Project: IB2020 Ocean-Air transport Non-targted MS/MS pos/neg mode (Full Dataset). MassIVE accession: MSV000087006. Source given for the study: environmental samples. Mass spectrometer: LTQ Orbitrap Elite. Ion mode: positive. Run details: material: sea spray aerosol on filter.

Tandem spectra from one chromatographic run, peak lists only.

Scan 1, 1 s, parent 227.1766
227.1751(1.00) 100.1117(0.63) 209.1645(0.44) 199.0744(0.02) 117.1378(0.02)

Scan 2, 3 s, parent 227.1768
227.1750(1.00) 100.1117(0.64) 209.1644(0.41) 199.0735(0.02)

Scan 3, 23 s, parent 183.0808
105.0331(1.00) 183.0796(0.93) 165.0902(0.06) 137.0956(0.05) 155.0692(0.04) 95.0847(0.03) 118.9697(0.03) 112.9763(0.02) 131.8301(0.02) 123.0272(0.02) 84.0682(0.02) 110.0166(0.02) 132.0163(0.02)

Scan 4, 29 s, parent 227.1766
227.1749(1.00) 100.1116(0.67) 209.1643(0.42) 199.0760(0.02) 117.1388(0.02) 193.0773(0.01) 179.0824(0.01)

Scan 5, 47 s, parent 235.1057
235.1066(1.00) 151.0387(0.51) 111.0532(0.17) 131.9739(0.08) 113.9634(0.05) 217.1586(0.02) 217.1232(0.02) 217.0867(0.02) 175.1123(0.02) 229.9275(0.02) 175.0770(0.02) 159.1177(0.01) 151.0756(0.01) 207.0545(0.01)

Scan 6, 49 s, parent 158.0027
125.0021(1.00) 97.0071(0.18) 106.9915(0.17) 158.0022(0.08) 148.0184(0.04) 143.0130(0.03) 140.0702(0.02) 102.0912(0.02) 135.0229(0.02) 120.0232(0.02)

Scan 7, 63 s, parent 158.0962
158.0960(1.00) 125.0021(0.42) 106.9915(0.08) 97.0072(0.07) 148.0179(0.02) 143.0127(0.01) 130.0077(0.01)

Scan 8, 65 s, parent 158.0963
158.0961(1.00) 125.0022(0.43) 97.0071(0.08) 106.9915(0.08) 148.0183(0.02) 130.0075(0.01) 143.0127(0.01)

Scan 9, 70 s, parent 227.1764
227.1751(1.00) 100.1117(0.66) 209.1645(0.44) 117.1382(0.02) 83.0854(0.02)

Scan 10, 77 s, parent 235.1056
235.1062(1.00) 151.0386(0.41) 111.0533(0.16) 217.1588(0.02) 175.1120(0.01) 217.0968(0.01) 131.9745(0.01) 189.0551(0.01) 217.1214(0.01) 217.0136(0.01) 189.1274(0.01) 175.0863(0.01) 179.1065(0.01)

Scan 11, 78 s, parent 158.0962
158.0959(1.00) 125.0021(0.36) 106.9915(0.07) 97.0071(0.07) 148.0184(0.02) 143.0127(0.01) 140.0703(0.01) 112.0753(0.01)

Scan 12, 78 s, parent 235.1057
235.1062(1.00) 151.0387(0.40) 111.0534(0.17) 217.0127(0.02) 217.1586(0.01) 217.0970(0.01) 189.0909(0.01) 131.9742(0.01) 175.0746(0.01) 134.0212(0.01) 189.0538(0.01) 147.0793(0.01)

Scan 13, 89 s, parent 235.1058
235.1060(1.00) 151.0385(0.43) 111.0532(0.15) 217.0139(0.02) 217.0983(0.01) 217.1592(0.01) 192.0654(0.01) 175.1122(0.01) 175.0745(0.01) 208.0610(0.01) 175.1482(0.01) 179.1067(0.01) 193.0861(0.01) 189.1284(0.01) 189.0549(0.01) 159.1168(0.01)

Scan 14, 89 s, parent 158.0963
158.0959(1.00) 125.0021(0.29) 106.9915(0.05) 97.0072(0.05) 148.0185(0.01) 130.0077(0.01) 112.0755(0.01) 98.0596(0.01) 140.0702(0.01) 143.0125(0.01)

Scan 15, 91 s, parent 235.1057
235.1061(1.00) 151.0386(0.44) 111.0532(0.16) 217.0131(0.02) 217.1219(0.02) 189.0900(0.01) 175.0753(0.01) 208.0601(0.01) 189.1269(0.01) 165.0537(0.01) 217.0504(0.01) 193.1221(0.01) 217.0851(0.01) 207.1012(0.01) 207.0293(0.01)

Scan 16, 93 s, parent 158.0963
158.0960(1.00) 125.0022(0.28) 106.9915(0.06) 97.0072(0.05) 148.0182(0.02) 112.0756(0.01) 140.0707(0.01) 130.0075(0.01) 102.0909(0.01) 98.0599(0.01) 143.0128(0.01)

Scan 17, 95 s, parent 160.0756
160.0755(1.00) 132.0798(0.01)

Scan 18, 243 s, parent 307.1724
185.1361(1.00) 307.1728(0.82) 186.1394(0.07)

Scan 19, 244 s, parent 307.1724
185.1361(1.00) 307.1728(0.83) 186.1394(0.07)

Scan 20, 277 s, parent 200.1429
200.1425(1.00) 200.0606(0.35) 200.1059(0.12) 200.1984(0.02) 200.0290(0.02) 199.0509(0.01)

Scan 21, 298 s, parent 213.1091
213.1093(1.00) 195.1004(0.02) 153.0903(0.01) 185.0957(0.01) 139.0748(0.01) 181.0858(0.01) 167.1061(0.01) 153.0540(0.01) 185.0587(0.01) 155.0705(0.01) 135.0803(0.01) 171.0799(0.01) 177.0908(0.01)

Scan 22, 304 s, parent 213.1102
213.1092(1.00) 153.0900(0.01) 185.0951(0.01) 195.1007(0.01) 181.0856(0.01) 185.0581(0.01) 167.1058(0.01) 139.0751(0.01) 157.1004(0.01) 153.0542(0.01)

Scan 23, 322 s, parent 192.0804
192.0808(1.00) 169.0644(0.17) 174.1000(0.01) 160.0758(0.01) 164.0791(0.01)

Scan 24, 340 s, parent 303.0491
303.0492(1.00) 183.0914(0.02) 285.1476(0.02) 257.1537(0.01) 285.1117(0.01) 243.0639(0.01) 243.0993(0.01) 285.1863(0.01) 257.0800(0.01) 257.1161(0.01) 275.1635(0.01) 243.1372(0.01) 229.0852(0.01)

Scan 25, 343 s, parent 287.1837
287.1826(1.00) 259.0958(0.01) 269.1518(0.01) 269.1158(0.01) 185.1153(0.01) 241.1209(0.01) 269.0787(0.01) 227.1071(0.01) 259.1321(0.01) 241.0853(0.01) 227.0681(0.01) 245.1154(0.01) 255.0636(0.01) 241.1573(0.01) 227.1430(0.01)

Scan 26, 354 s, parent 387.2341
387.2344(1.00)

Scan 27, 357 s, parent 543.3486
511.3226(1.00) 543.3488(0.76) 479.2967(0.35) 512.3254(0.28) 480.2993(0.09) 462.2701(0.06) 499.3585(0.04) 467.3326(0.03) 337.1864(0.02)

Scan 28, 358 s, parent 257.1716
257.1720(1.00) 212.1640(0.01) 156.1018(0.01) 239.1054(0.01) 229.0851(0.01) 229.1212(0.01) 168.0886(0.01) 221.1147(0.01) 239.0692(0.01)

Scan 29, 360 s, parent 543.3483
511.3221(1.00) 543.3514(0.63) 479.2952(0.35) 462.2677(0.08) 187.0932(0.07) 144.0801(0.05) 229.1408(0.04) 231.0979(0.04) 181.0863(0.03) 109.0646(0.03) 317.9234(0.03) 201.1096(0.03) 335.1492(0.03) 223.9104(0.03) 501.3619(0.03) 214.0863(0.02) 163.0742(0.02) 231.1221(0.02) 320.0079(0.02) 67.0872(0.02) 480.5783(0.02) 181.0486(0.02) 186.9237(0.02) 347.2011(0.02) 118.0575(0.02) 231.1771(0.02) 62.9647(0.02)

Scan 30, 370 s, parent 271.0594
271.0592(1.00) 211.1299(0.01)

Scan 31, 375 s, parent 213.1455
213.1454(1.00) 185.0955(0.01) 181.0853(0.01) 153.0905(0.01) 195.1371(0.01) 185.0590(0.01) 171.0803(0.01) 157.1001(0.01)

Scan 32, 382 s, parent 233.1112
233.1105(1.00) 151.0321(0.15) 215.1425(0.01) 215.1057(0.01) 215.0699(0.01) 173.1320(0.01) 191.0696(0.01) 173.0956(0.01) 175.1113(0.01) 191.1060(0.01) 205.0855(0.01) 205.1214(0.01) 187.1114(0.01) 191.1420(0.01)

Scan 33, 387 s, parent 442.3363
187.0945(1.00)

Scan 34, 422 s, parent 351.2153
351.2127(1.00) 233.1529(0.56) 215.1425(0.54) 203.1425(0.23) 315.1942(0.11) 333.2037(0.09) 273.1851(0.05) 255.1730(0.04) 149.0961(0.04) 221.1525(0.04) 291.1559(0.03) 161.0956(0.03) 297.1830(0.03) 319.1514(0.02) 333.1660(0.02) 205.1599(0.02) 253.1572(0.02) 247.1311(0.02) 113.0594(0.02) 273.1494(0.02) 305.2099(0.02) 305.1727(0.02) 209.0778(0.02) 249.1087(0.02) 307.1864(0.02) 287.1989(0.01) 135.0796(0.01) 289.1759(0.01)

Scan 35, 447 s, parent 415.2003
415.2001(1.00) 125.0956(0.02) 189.1120(0.01) 229.1402(0.01) 97.1006(0.01)

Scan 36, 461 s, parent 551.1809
287.0845(1.00) 187.0947(0.43) 229.1403(0.34) 251.1267(0.33) 70.0933(0.24) 110.0777(0.23) 105.8931(0.23) 533.3705(0.23) 79.0323(0.22) 211.0594(0.22) 323.1479(0.22) 125.9124(0.21) 68.0279(0.21) 281.1127(0.21) 330.9395(0.21) 307.1506(0.21) 209.0781(0.21) 321.1656(0.20) 221.0791(0.20) 216.1283(0.20) 280.2060(0.20) 299.3436(0.20) 92.9954(0.20) 281.1387(0.19) 293.1385(0.19) 279.1200(0.19) 339.1026(0.19) 491.0991(0.18)

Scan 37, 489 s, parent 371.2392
371.2390(1.00) 342.1068(0.03) 341.1032(0.01)

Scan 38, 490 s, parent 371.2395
371.2029(1.00) 371.2396(0.18) 371.1440(0.05) 370.1275(0.01)

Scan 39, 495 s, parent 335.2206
335.2177(1.00) 289.2156(0.17) 179.1060(0.15) 271.2048(0.13) 227.0907(0.13) 317.2093(0.12) 277.1430(0.10) 153.0903(0.09) 317.2455(0.08) 133.1007(0.07) 317.1732(0.07) 201.1632(0.05) 151.1115(0.05) 109.1006(0.05) 243.2098(0.04) 99.0437(0.03) 303.1552(0.03) 107.0850(0.03) 253.1958(0.03) 299.1988(0.03) 175.1477(0.03) 125.0953(0.03) 275.1619(0.03) 275.2011(0.03) 193.0842(0.02) 159.1165(0.02) 289.2502(0.02) 173.1326(0.02)

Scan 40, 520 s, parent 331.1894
331.1871(1.00) 313.1792(0.66) 285.1843(0.27) 123.1164(0.25) 295.1685(0.24) 109.1007(0.20) 189.1632(0.16) 257.1892(0.16) 189.0541(0.14) 217.1582(0.13) 203.1423(0.11) 267.1736(0.10) 175.1476(0.10) 313.2149(0.09) 233.1893(0.09) 269.1892(0.09) 133.1006(0.08) 95.0851(0.08) 257.1163(0.07) 147.1165(0.07) 229.1220(0.07) 191.0697(0.07) 121.1008(0.06) 239.1785(0.06) 107.0851(0.06) 215.1064(0.06) 119.0850(0.05) 177.0540(0.05)

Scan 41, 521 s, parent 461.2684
377.1746(1.00) 461.2682(0.65) 378.1779(0.25) 376.1671(0.18)

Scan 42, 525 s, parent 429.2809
429.2798(1.00) 397.2700(0.01)

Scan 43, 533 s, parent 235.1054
235.1056(1.00) 151.0387(0.48) 111.0533(0.19) 152.0420(0.02)

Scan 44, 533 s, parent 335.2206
335.2173(1.00) 217.1581(0.67) 161.0955(0.09) 205.1581(0.09) 317.2093(0.06) 135.0800(0.05) 257.1895(0.05) 299.1986(0.03) 183.1011(0.03) 255.1740(0.03) 289.2137(0.03) 113.0592(0.03) 149.0957(0.03) 131.0699(0.02) 247.1303(0.02) 109.1007(0.02) 165.0906(0.02) 121.1006(0.02) 271.2045(0.02) 317.2451(0.02) 83.0852(0.02) 175.1112(0.01) 95.0851(0.01) 157.0850(0.01)

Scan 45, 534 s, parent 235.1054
235.1057(1.00) 151.0387(0.47) 111.0533(0.18) 152.0420(0.02)

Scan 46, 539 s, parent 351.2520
333.2417(1.00) 283.2051(0.84) 301.2155(0.67) 351.2497(0.59) 315.2297(0.43) 201.1634(0.31) 123.1164(0.28) 319.2253(0.27) 273.2217(0.27) 241.1937(0.26) 261.1839(0.23) 213.1269(0.21) 195.1741(0.20) 181.1217(0.19) 167.1425(0.18) 109.1008(0.16) 229.1571(0.16) 121.1007(0.15) 201.1278(0.14) 147.1160(0.14) 95.0850(0.14) 135.1167(0.14) 149.0956(0.13) 149.1321(0.13) 81.0695(0.13) 133.1014(0.12) 255.2086(0.12) 185.1159(0.12)

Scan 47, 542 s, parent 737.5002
737.5001(1.00)

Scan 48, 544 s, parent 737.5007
737.4998(1.00)

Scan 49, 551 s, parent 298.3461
298.3459(1.00) 116.1069(0.01)

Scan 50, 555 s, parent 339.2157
321.2056(1.00) 289.1792(0.66) 261.1843(0.58) 271.1687(0.56) 339.2200(0.50) 229.1582(0.39) 195.1376(0.38) 303.1948(0.35) 127.0750(0.29) 123.1165(0.26) 193.1220(0.26) 243.1738(0.12) 307.1895(0.09) 293.2113(0.09) 247.1683(0.08) 141.0155(0.06) 275.2002(0.05) 265.1791(0.04) 183.1377(0.04) 253.1583(0.04) 95.0489(0.04) 147.1165(0.04) 171.1012(0.04) 201.0909(0.04) 177.1271(0.03) 109.1009(0.03) 215.1062(0.03) 85.0645(0.03)

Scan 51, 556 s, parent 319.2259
319.2238(1.00) 301.2151(0.07) 273.2205(0.05) 209.1165(0.03) 201.1633(0.03) 205.1580(0.02) 143.0699(0.02) 157.0855(0.02) 149.1319(0.02) 177.1634(0.02) 255.2101(0.02) 223.1319(0.01) 283.2045(0.01) 95.0850(0.01) 123.1162(0.01) 147.1163(0.01) 121.1007(0.01) 109.1004(0.01) 111.1164(0.01) 205.1219(0.01) 241.1944(0.01) 301.1811(0.01) 133.1008(0.01) 163.1477(0.01) 135.1164(0.01) 183.1011(0.01) 287.1630(0.01) 259.2049(0.01)
